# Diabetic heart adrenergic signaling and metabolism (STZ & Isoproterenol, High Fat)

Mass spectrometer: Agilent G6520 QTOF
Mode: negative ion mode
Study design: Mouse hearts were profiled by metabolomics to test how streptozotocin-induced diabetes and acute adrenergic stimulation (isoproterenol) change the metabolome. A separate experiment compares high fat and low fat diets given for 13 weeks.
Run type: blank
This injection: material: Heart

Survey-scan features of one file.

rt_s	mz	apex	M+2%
808	357.017	8.1e3	-
818	132.022	8.9e3	-
824	128.028	1.7e4	-
825	146.038	9.9e4	1
825	168.018	3.2e4	-
825	183.992	2.6e4	8
825	102.050	1.5e4	-
825	305.927	6.8e3	19
826	289.953	6.3e3	-
839	138.933	1.2e4	-
860	593.456	1.3e4	-
885	537.395	8.5e3	-
894	445.314	9.3e3	-
908	467.354	9.3e3	-
916	238.066	1.0e4	-
950	254.610	6.6e3	-
956	225.055	8.4e3	-
957	224.051	3.5e4	-
1064	309.087	1.3e4	-
1065	390.988	1.0e4	-
1065	406.962	9.6e3	31
1067	350.997	1.1e5	-
1067	366.970	4.4e4	-
1067	703.005	1.6e4	-
1067	718.977	1.6e4	14
1067	505.020	1.1e4	-
1067	285.026	8.4e3	-
1068	329.016	7.4e5	3
1068	696.996	3.4e4	13
1068	989.072	2.4e4	14
1068	283.012	1.7e4	-
1068	333.009	1.6e4	-
1068	494.030	1.2e4	-
1068	1027.024	9.0e3	-
1068	1049.003	7.3e3	-
1068	169.968	6.7e3	-
1069	659.044	2.1e5	7
1069	681.024	6.2e4	13
1069	215.056	2.6e4	-
1069	164.002	2.0e4	-
1069	311.006	1.4e4	-
1069	670.035	8.2e3	-
1069	545.083	7.3e3	11
1070	1011.049	1.6e4	26
1070	663.038	9.9e3	-
1070	284.018	7.8e3	-
1071	1033.028	8.0e3	39
1071	486.041	7.0e3	-
1072	687.027	6.6e3	-
1073	665.047	3.5e4	29
1073	973.095	2.1e4	32
1073	995.073	1.3e4	45
1073	651.060	9.4e3	-
1074	291.070	7.1e5	-
1074	313.039	3.5e5	19
1074	643.067	1.3e5	23
1074	335.020	3.1e4	20
1074	627.089	2.9e4	40
1074	974.095	1.1e4	23
1074	223.045	9.0e3	-
1074	649.070	8.5e3	-
1075	957.115	1.1e4	49
1075	267.028	1.0e4	-
1075	273.060	7.5e3	-
1077	292.073	8.2e4	-
1077	247.081	1.3e4	-
1077	159.104	9.3e3	-
1079	658.041	1.7e4	-
1079	988.070	6.6e3	-
1081	343.991	1.5e5	2
1081	293.075	1.6e4	-
1081	381.946	6.2e3	-
1082	695.999	1.5e4	-
1082	1026.025	6.4e3	-
1083	674.019	5.4e4	7
1083	689.004	6.7e3	-
1084	1004.048	1.1e4	17
1084	711.972	7.1e3	14
1092	239.023	1.2e4	-
1117	255.075	8.1e3	-
1118	112.033	9.8e3	-
1132	232.913	9.4e3	-
1137	309.087	1.7e4	5
1145	239.080	2.4e4	2
1147	674.018	1.3e4	-
1150	291.070	2.5e5	2
1150	726.948	1.2e4	15
1151	381.945	2.8e4	-
1151	732.955	9.6e3	14
1151	748.929	6.7e3	-
1152	343.991	5.3e5	2
1152	688.994	8.1e4	-
1152	365.972	7.6e4	-
1152	710.974	3.5e4	-
1152	267.111	1.5e4	3
1152	695.999	6.3e3	-
1153	325.981	7.2e3	-
1154	1033.997	1.1e4	-
1155	346.988	2.2e4	39
1155	691.991	8.2e3	41
